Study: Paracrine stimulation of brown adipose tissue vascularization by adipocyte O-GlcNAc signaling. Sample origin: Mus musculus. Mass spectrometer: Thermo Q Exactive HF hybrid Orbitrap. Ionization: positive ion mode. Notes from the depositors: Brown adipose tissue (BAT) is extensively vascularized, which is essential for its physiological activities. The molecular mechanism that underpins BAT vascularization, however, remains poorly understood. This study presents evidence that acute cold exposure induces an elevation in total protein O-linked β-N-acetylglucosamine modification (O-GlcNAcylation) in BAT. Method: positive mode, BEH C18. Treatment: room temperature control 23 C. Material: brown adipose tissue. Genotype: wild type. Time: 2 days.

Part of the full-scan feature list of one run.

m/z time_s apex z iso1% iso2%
296.6565 558 2.8e5 - - -
323.2554 558 9.3e5 - - -
566.2900 558 8.3e5 - - -
318.3002 558 4.3e5 - - -
265.2526 558 4.0e5 - - -
285.2424 558 3.5e5 - - -
290.6095 559 5.0e6 2 38 -
291.6469 559 4.7e6 2 27 -
485.2903 559 4.6e6 1 34 -
502.3166 559 4.6e6 1 28 -
566.3221 559 3.5e6 1 28 -
482.3246 559 3.3e6 1 21 -
290.1112 559 3.1e6 - - -
283.2631 559 2.9e6 1 18 -
274.6347 559 2.7e6 2 42 -
545.2673 559 2.3e6 2 65 -
507.2725 559 2.0e6 1 19 -
163.1119 559 2.0e6 - - -
299.6329 559 1.9e6 2 25 -
291.6096 559 1.5e6 - - -
131.5715 559 1.3e6 - - -
553.2536 559 1.1e6 - - -
554.2899 559 1.1e6 - - -
300.6332 559 1.0e6 - - -
299.1346 559 1.0e6 - - -
131.5731 559 8.9e5 - - -
292.6075 559 6.4e5 - - -
283.6582 559 6.3e5 - - -
289.6120 559 5.3e5 - - -
136.0833 559 4.8e5 - - -
546.3027 559 4.0e5 - - -
131.8224 559 3.8e5 - - -
265.1475 559 3.4e5 - - -
275.6334 559 2.8e5 - - -
227.2007 559 2.8e5 - - -
550.7790 559 7.4e5 2 97 -
534.3012 559 6.7e5 - - -
549.7789 559 5.6e5 - - -
537.7788 559 5.0e5 - - -
512.4169 559 4.1e5 - - -
541.2542 559 3.1e5 - - -
1045.6270 560 2.0e6 1 52 -
155.1069 560 9.6e5 - - -
521.3623 560 6.3e5 - - -
435.3011 560 6.1e5 - - -
278.1112 560 5.2e5 - - -
559.2996 560 5.1e5 - - -
302.9414 560 3.9e5 - - -
76.0758 560 3.1e5 - - -
271.6583 560 4.8e6 2 30 -
287.1347 560 4.5e6 - - -
130.0832 560 4.0e6 - - -
524.2753 560 3.0e6 1 38 40
130.0848 560 2.8e6 - - -
547.3006 560 2.8e6 2 66 -
1021.6268 560 2.4e6 1 64 -
289.6311 560 2.2e6 2 25 -
188.1284 560 2.1e6 - - -
297.2424 560 2.1e6 1 20 -
531.3249 560 1.5e6 2 75 -
530.2908 560 1.4e6 2 75 -
546.8028 560 1.3e6 - - -
288.6522 560 1.3e6 2 30 -
278.6096 560 1.2e6 2 29 -
130.3341 560 1.1e6 - - -
184.0735 560 9.9e5 - - -
279.2319 560 9.8e5 - - -
538.2777 560 9.4e5 2 52 -
130.3357 560 8.0e5 - - -
261.2213 560 7.1e5 - - -
280.6635 560 6.9e5 - - -
262.6347 560 6.2e5 - - -
558.2961 560 5.5e5 - - -
799.4814 560 5.5e5 - - -
286.6355 560 5.1e5 - - -
125.5716 560 4.7e5 - - -
125.0000 560 4.6e5 - - -
522.3023 560 3.5e5 2 82 -
125.5731 560 3.3e5 - - -
270.6236 561 2.3e6 2 38 -
319.2243 561 1.1e6 1 28 -
314.2690 561 8.1e5 1 22 -
219.2110 561 4.8e5 - - -
281.6434 561 4.4e5 - - -
526.3488 561 3.9e5 - - -
1003.5797 561 3.6e5 - - -
806.4670 561 3.0e5 2 143 -
518.2907 561 2.7e6 2 53 -
997.6261 561 2.6e6 - - -
237.2215 561 1.2e6 1 21 -
510.3018 561 1.0e6 2 44 -
527.2777 561 7.7e5 - - -
525.7791 561 6.2e5 - - -
406.2676 561 4.1e5 - - -
255.2451 561 4.1e5 - - -
468.3897 561 4.0e5 - - -
406.7694 561 3.6e5 - - -
556.4421 561 3.6e5 - - -
380.3371 561 3.2e5 - - -
473.3457 561 2.8e5 - - -
266.6097 562 4.5e6 2 21 -
266.1112 562 2.4e6 2 19 -
250.6349 562 1.9e6 2 21 -
267.6099 562 1.7e6 2 18 -
497.2668 562 1.2e6 - - -
955.5784 562 1.0e6 - - -
119.5716 562 8.5e5 - - -
119.5730 562 6.1e5 - - -
268.6076 562 5.6e5 - - -
460.2827 562 4.5e5 - - -
266.2479 562 4.2e5 - - -
429.3188 562 4.1e5 - - -
424.3633 562 4.1e5 - - -
506.3250 562 3.9e5 - - -
337.2737 562 3.9e5 - - -
251.6337 562 3.6e5 - - -
321.2425 563 1.2e6 1 23 -
473.1979 563 4.0e5 - - -
313.2737 563 3.4e5 - - -
303.2530 563 3.1e6 1 19 -
352.2457 563 1.9e6 1 21 -
285.2424 563 1.4e6 - - -
242.2480 563 1.2e6 - - -
375.2506 563 1.1e6 - - -
320.2795 563 9.0e5 - - -
353.2686 563 7.3e5 - - -
336.3260 563 5.3e5 - - -
370.2952 563 5.0e5 - - -
300.2297 564 2.8e6 1 18 -
546.3565 564 2.1e6 1 27 -
125.9864 564 1.0e6 - - -
116.9721 564 7.0e5 - - -
255.2320 564 6.2e5 - - -
507.4892 564 4.8e5 1 33 -
338.2002 564 4.2e5 - - -
436.2824 564 4.0e5 - - -
352.3209 564 3.9e5 - - -
299.3056 564 3.4e5 - - -
492.3096 564 3.0e5 - - -
508.3405 564 2.1e6 1 22 -
275.6714 564 5.9e5 2 38 -
273.6471 564 4.3e5 - - -
530.3232 564 3.9e5 - - -
277.6311 564 3.1e5 - - -
570.3558 565 4.0e6 1 35 -
277.2163 565 2.8e6 1 18 -
275.6331 565 1.7e6 2 28 -
315.1631 565 1.4e6 1 16 -
275.1347 565 1.2e6 - - -
296.1463 565 1.1e6 2 29 -
331.1355 565 1.1e6 - - -
304.6548 565 9.0e5 2 55 -
184.0735 565 8.4e5 - - -
592.3381 565 7.9e5 - - -
276.6332 565 5.2e5 - - -
297.1465 565 5.1e5 - - -
268.6635 565 5.1e5 - - -
333.1358 565 5.1e5 - - -
305.6731 565 4.9e5 - - -
295.6479 565 4.6e5 - - -
124.0833 565 3.9e5 - - -
637.3056 565 3.6e5 - - -
534.2965 565 3.0e5 - - -
312.6407 565 3.0e5 - - -
240.0997 565 3.0e5 - - -
124.0848 565 2.8e5 - - -
299.1981 565 1.6e6 1 32 -
294.2427 565 1.1e6 1 22 -
466.2932 565 7.7e5 - - -
299.1856 565 4.5e5 - - -
330.1385 565 3.2e5 - - -
454.2931 566 3.4e6 1 25 -
528.3093 566 3.3e6 1 32 -
100.1122 566 1.5e6 1 7 -
246.6236 566 7.5e5 - - -
476.2752 566 4.2e5 - - -
239.2008 566 4.0e5 - - -
550.2916 566 3.9e5 - - -
73.0658 566 3.6e5 - - -
291.6173 566 3.4e5 - - -
158.9725 566 3.1e5 - - -
140.0684 566 2.8e5 - - -
275.2581 566 2.0e6 1 18 -
297.2398 566 1.9e6 1 16 -
131.9615 566 1.9e6 - - -
101.0085 566 1.9e6 1 15 -
133.0347 566 1.6e6 1 15 -
292.2846 566 8.4e5 - - -
283.6313 566 8.1e5 - - -
127.9795 566 7.1e5 - - -
149.0123 566 7.0e5 - - -
176.9847 566 6.6e5 - - -
177.0072 566 5.6e5 - - -
341.2660 566 4.6e5 - - -
178.9851 566 4.5e5 - - -
336.3108 566 3.5e5 - - -
175.9878 566 3.4e5 - - -
145.0348 566 3.4e5 - - -
140.9619 567 2.1e6 - - -
161.0123 567 2.0e6 - - -
